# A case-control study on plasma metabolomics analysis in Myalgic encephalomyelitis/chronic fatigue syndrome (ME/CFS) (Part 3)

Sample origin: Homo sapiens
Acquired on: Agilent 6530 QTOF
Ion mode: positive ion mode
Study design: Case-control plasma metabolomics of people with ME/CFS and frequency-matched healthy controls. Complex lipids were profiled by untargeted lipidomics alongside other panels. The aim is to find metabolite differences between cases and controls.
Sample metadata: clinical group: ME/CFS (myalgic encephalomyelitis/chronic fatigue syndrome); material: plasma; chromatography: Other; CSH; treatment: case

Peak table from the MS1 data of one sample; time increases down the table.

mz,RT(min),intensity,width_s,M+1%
592.953,9.48,3.3e3,25,-
200.074,9.48,3.3e3,24,-
752.564,9.48,3.0e3,12,-
258.097,9.48,3.0e3,11,-
938.811,9.48,2.8e3,10,-
165.112,9.48,2.6e3,31,-
281.261,9.48,2.5e3,2,-
254.238,9.48,2.4e3,4,-
252.227,9.49,3.9e3,17,-
390.285,9.49,3.3e3,10,-
140.903,9.49,2.8e3,8,-
435.321,9.50,5.3e3,71,-
150.027,9.50,2.7e3,7,-
281.170,9.50,2.3e3,8,-
868.737,9.50,8.6e3,15,56
566.945,9.50,4.0e3,55,-
766.692,9.50,3.3e3,4,-
919.760,9.50,2.2e3,4,-
198.861,9.50,2.2e3,3,-
548.928,9.51,2.7e3,45,-
138.126,9.52,4.2e3,61,-
450.362,9.52,2.4e3,4,-
550.626,9.53,3.1e3,17,-
767.694,9.53,2.5e3,9,50
436.327,9.53,2.2e3,4,-
265.145,9.53,2.1e3,9,-
766.683,9.54,3.1e3,10,-
256.240,9.54,2.8e3,4,-
258.101,9.54,2.5e3,7,-
238.210,9.55,3.8e3,36,-
523.882,9.55,3.3e3,15,-
520.884,9.55,3.0e3,61,-
254.243,9.55,2.8e3,3,-
411.184,9.55,2.3e3,15,-
454.230,9.55,2.3e3,28,-
303.307,9.55,4.3e3,38,-
230.140,9.55,3.7e3,14,-
196.864,9.55,3.0e3,20,-
214.095,9.56,2.8e3,4,-
662.586,9.56,2.4e3,7,-
862.776,9.57,3.5e3,11,-
793.709,9.58,3.8e3,11,-
381.287,9.58,3.0e3,12,-
269.250,9.58,2.2e3,5,-
300.145,9.59,6.1e3,33,-
902.807,9.59,3.0e3,9,66
368.267,9.59,2.3e3,7,-
523.878,9.60,3.6e3,2,-
902.818,9.60,2.6e3,9,76
992.856,9.60,2.3e3,3,-
792.708,9.60,6.5e3,12,-
195.121,9.60,4.5e3,13,-
560.949,9.60,2.3e3,9,-
925.726,9.61,2.4e3,7,-
199.173,9.62,3.3e3,8,-
281.165,9.62,2.2e3,11,-
283.262,9.63,3.2e3,7,-
230.137,9.63,3.0e3,4,-
523.885,9.63,2.7e3,5,-
748.041,9.63,2.7e3,13,-
136.065,9.64,3.0e3,9,-
965.831,9.64,3.0e3,11,-
944.771,9.65,4.5e3,6,-
450.356,9.65,2.6e3,13,-
1202.332,9.65,7.4e3,5,117
970.785,9.65,6.1e3,6,84
550.626,9.65,2.7e3,11,-
754.697,9.65,2.4e3,14,-
928.830,9.66,6.5e3,10,68
138.906,9.66,3.8e3,51,-
205.188,9.66,3.6e3,53,-
914.813,9.67,8.5e3,9,-
390.287,9.67,2.6e3,6,-
388.256,9.68,2.3e3,8,-
272.261,9.69,3.1e3,5,-
915.818,9.70,5.8e3,7,39
863.779,9.70,2.4e3,9,-
690.609,9.70,8.6e3,7,-
978.847,9.70,3.1e3,14,51
283.259,9.70,2.8e3,7,-
370.354,9.71,8.5e3,6,-
730.647,9.71,7.6e3,7,-
206.091,9.71,4.1e3,26,-
254.242,9.71,3.7e3,18,-
302.146,9.71,3.7e3,27,-
924.013,9.71,2.6e3,26,-
242.225,9.72,5.8e3,69,-
971.797,9.72,2.3e3,2,-
236.167,9.73,5.3e3,39,-
899.768,9.73,3.0e3,3,-
368.425,9.73,2.3e3,8,-
383.328,9.73,2.3e3,13,-
691.607,9.73,2.2e3,6,-
731.652,9.74,4.8e3,6,-
566.942,9.74,3.0e3,2,-
939.816,9.74,2.2e3,9,-
927.816,9.74,2.2e3,5,-
200.076,9.75,2.6e3,8,-
693.558,9.75,7.4e3,6,58
744.663,9.75,7.1e3,7,58
